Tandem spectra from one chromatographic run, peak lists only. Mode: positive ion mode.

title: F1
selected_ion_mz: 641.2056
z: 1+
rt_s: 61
ions:
- {mz: 641.205, abundance: 100}
- {mz: 549.157, abundance: 44}
- {mz: 551.175, abundance: 43}
- {mz: 609.182, abundance: 30}
- {mz: 421.147, abundance: 27}
- {mz: 552.179, abundance: 9}
- {mz: 614.630, abundance: 4}
- {mz: 550.164, abundance: 4}
- {mz: 94.006, abundance: 4}
- {mz: 100.001, abundance: 4}
- {mz: 82.050, abundance: 3}

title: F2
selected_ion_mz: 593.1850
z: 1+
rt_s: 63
ions:
- {mz: 593.184, abundance: 100}
- {mz: 575.174, abundance: 14}
- {mz: 65.883, abundance: 4}
- {mz: 389.009, abundance: 2}
- {mz: 582.894, abundance: 2}
- {mz: 354.047, abundance: 2}
- {mz: 168.826, abundance: 2}
- {mz: 170.142, abundance: 2}
- {mz: 65.886, abundance: 2}
- {mz: 183.096, abundance: 2}

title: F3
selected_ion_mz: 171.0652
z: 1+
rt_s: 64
ions:
- {mz: 111.044, abundance: 100}
- {mz: 139.039, abundance: 36}
- {mz: 171.065, abundance: 19}
- {mz: 155.034, abundance: 6}
- {mz: 83.050, abundance: 5}
- {mz: 93.034, abundance: 4}
- {mz: 112.048, abundance: 3}
- {mz: 89.071, abundance: 3}
- {mz: 65.039, abundance: 3}
- {mz: 121.040, abundance: 3}
- {mz: 72.045, abundance: 2}

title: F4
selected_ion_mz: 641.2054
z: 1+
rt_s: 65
ions:
- {mz: 641.205, abundance: 100}
- {mz: 549.158, abundance: 45}
- {mz: 551.173, abundance: 22}
- {mz: 609.178, abundance: 14}
- {mz: 479.153, abundance: 12}
- {mz: 550.162, abundance: 9}
- {mz: 421.147, abundance: 9}
- {mz: 581.184, abundance: 6}
- {mz: 549.241, abundance: 2}
- {mz: 552.174, abundance: 2}
- {mz: 185.042, abundance: 1}
- {mz: 387.104, abundance: 1}
- {mz: 485.972, abundance: 1}
- {mz: 585.430, abundance: 1}
- {mz: 86.952, abundance: 1}
- {mz: 164.846, abundance: 1}
- {mz: 521.848, abundance: 1}
- {mz: 81.004, abundance: 1}
- {mz: 275.993, abundance: 1}
- {mz: 462.701, abundance: 1}
- {mz: 205.002, abundance: 1}

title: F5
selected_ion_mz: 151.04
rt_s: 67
ions:
- {mz: 61.011, abundance: 100}
- {mz: 151.039, abundance: 65}
- {mz: 120.941, abundance: 41}
- {mz: 135.928, abundance: 22}
- {mz: 72.938, abundance: 21}
- {mz: 138.951, abundance: 14}
- {mz: 102.930, abundance: 9}
- {mz: 90.948, abundance: 9}
- {mz: 105.917, abundance: 8}
- {mz: 107.960, abundance: 7}
- {mz: 91.055, abundance: 5}
- {mz: 141.054, abundance: 5}
- {mz: 69.071, abundance: 5}
- {mz: 119.050, abundance: 4}
- {mz: 105.963, abundance: 4}
- {mz: 109.015, abundance: 4}
- {mz: 70.958, abundance: 4}
- {mz: 117.918, abundance: 4}
- {mz: 62.019, abundance: 4}
- {mz: 67.055, abundance: 4}
- {mz: 87.907, abundance: 3}
- {mz: 71.930, abundance: 3}
- {mz: 118.925, abundance: 3}
- {mz: 123.081, abundance: 3}
- {mz: 55.935, abundance: 3}
- {mz: 81.070, abundance: 3}
- {mz: 95.086, abundance: 3}
- {mz: 128.019, abundance: 3}

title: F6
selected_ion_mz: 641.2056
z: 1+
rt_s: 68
ions:
- {mz: 549.158, abundance: 100}
- {mz: 551.174, abundance: 56}
- {mz: 641.205, abundance: 49}
- {mz: 609.179, abundance: 47}
- {mz: 421.147, abundance: 18}
- {mz: 550.162, abundance: 15}
- {mz: 552.176, abundance: 9}
- {mz: 610.178, abundance: 7}
- {mz: 581.181, abundance: 2}
- {mz: 422.153, abundance: 2}

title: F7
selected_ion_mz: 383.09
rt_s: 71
ions:
- {mz: 220.070, abundance: 100}
- {mz: 221.078, abundance: 90}
- {mz: 185.042, abundance: 42}
- {mz: 151.039, abundance: 7}
- {mz: 189.053, abundance: 6}
- {mz: 371.081, abundance: 5}
- {mz: 90.079, abundance: 4}
- {mz: 175.997, abundance: 4}

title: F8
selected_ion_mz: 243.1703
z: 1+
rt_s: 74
ions:
- {mz: 114.092, abundance: 100}
- {mz: 85.065, abundance: 38}
- {mz: 113.060, abundance: 27}
- {mz: 131.118, abundance: 16}
- {mz: 115.095, abundance: 4}
- {mz: 208.133, abundance: 3}

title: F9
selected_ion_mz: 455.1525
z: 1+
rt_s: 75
ions:
- {mz: 455.152, abundance: 100}
- {mz: 63.976, abundance: 19}
- {mz: 323.111, abundance: 11}
- {mz: 94.112, abundance: 1}
- {mz: 115.864, abundance: 1}
- {mz: 342.882, abundance: 1}

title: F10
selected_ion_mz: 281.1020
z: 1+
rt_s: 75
ions:
- {mz: 191.070, abundance: 100}
- {mz: 167.070, abundance: 26}
- {mz: 206.057, abundance: 18}
- {mz: 193.086, abundance: 16}
- {mz: 103.039, abundance: 15}
- {mz: 221.081, abundance: 13}
- {mz: 179.070, abundance: 10}
- {mz: 217.086, abundance: 9}
- {mz: 162.067, abundance: 9}
- {mz: 245.081, abundance: 9}
- {mz: 250.964, abundance: 8}
- {mz: 192.074, abundance: 8}
- {mz: 219.065, abundance: 7}
- {mz: 61.029, abundance: 7}
- {mz: 97.029, abundance: 7}
- {mz: 165.091, abundance: 7}
- {mz: 151.075, abundance: 6}
- {mz: 64.006, abundance: 6}
- {mz: 161.060, abundance: 5}
- {mz: 178.062, abundance: 5}
- {mz: 265.987, abundance: 5}
- {mz: 164.046, abundance: 5}
- {mz: 152.046, abundance: 4}
- {mz: 203.070, abundance: 4}
- {mz: 85.029, abundance: 4}
- {mz: 73.029, abundance: 4}
- {mz: 233.081, abundance: 4}
- {mz: 64.002, abundance: 3}

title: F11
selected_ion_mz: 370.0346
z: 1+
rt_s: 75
ions:
- {mz: 234.990, abundance: 100}
- {mz: 268.003, abundance: 98}
- {mz: 209.997, abundance: 84}
- {mz: 238.964, abundance: 74}
- {mz: 211.977, abundance: 61}
- {mz: 281.010, abundance: 55}
- {mz: 209.045, abundance: 51}
- {mz: 265.987, abundance: 51}
- {mz: 252.979, abundance: 43}
- {mz: 227.000, abundance: 43}
- {mz: 154.062, abundance: 38}
- {mz: 253.987, abundance: 38}
- {mz: 264.979, abundance: 34}
- {mz: 158.974, abundance: 31}
- {mz: 271.998, abundance: 31}
- {mz: 228.008, abundance: 30}
- {mz: 225.993, abundance: 30}
- {mz: 269.010, abundance: 29}
- {mz: 280.003, abundance: 25}
- {mz: 266.994, abundance: 23}
- {mz: 216.980, abundance: 23}
- {mz: 254.994, abundance: 21}
- {mz: 179.070, abundance: 20}
- {mz: 215.972, abundance: 20}
- {mz: 196.953, abundance: 18}
- {mz: 355.012, abundance: 17}
- {mz: 210.969, abundance: 16}
- {mz: 236.984, abundance: 16}

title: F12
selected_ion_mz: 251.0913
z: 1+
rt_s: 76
ions:
- {mz: 191.070, abundance: 100}
- {mz: 233.081, abundance: 35}
- {mz: 204.078, abundance: 19}
- {mz: 205.086, abundance: 19}
- {mz: 55.019, abundance: 17}
- {mz: 177.091, abundance: 15}
- {mz: 193.086, abundance: 13}
- {mz: 151.075, abundance: 13}
- {mz: 165.091, abundance: 11}
- {mz: 174.068, abundance: 11}
- {mz: 179.070, abundance: 11}
- {mz: 192.074, abundance: 9}
- {mz: 190.062, abundance: 7}
- {mz: 162.068, abundance: 7}
- {mz: 221.080, abundance: 6}
- {mz: 178.062, abundance: 6}
- {mz: 189.055, abundance: 5}
- {mz: 161.060, abundance: 5}
- {mz: 146.073, abundance: 5}
- {mz: 220.073, abundance: 5}
- {mz: 145.065, abundance: 4}
- {mz: 251.091, abundance: 3}
- {mz: 150.068, abundance: 3}
- {mz: 234.084, abundance: 3}
- {mz: 133.065, abundance: 3}
- {mz: 121.065, abundance: 3}
- {mz: 167.071, abundance: 3}
- {mz: 173.060, abundance: 2}

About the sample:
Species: Euphorbiaceae
Instrument: Q-Exactive Plus
Study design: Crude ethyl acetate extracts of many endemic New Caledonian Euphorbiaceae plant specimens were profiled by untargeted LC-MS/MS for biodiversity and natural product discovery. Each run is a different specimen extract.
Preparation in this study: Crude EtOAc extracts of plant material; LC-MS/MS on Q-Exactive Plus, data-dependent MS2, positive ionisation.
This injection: material: plant crude extract; setting: New Caledonia; method: Q-Exactive Plus, ddMS2, positive mode; extract: ethyl acetate
Study: New Caledonian Euphorbiaceae part2
Repository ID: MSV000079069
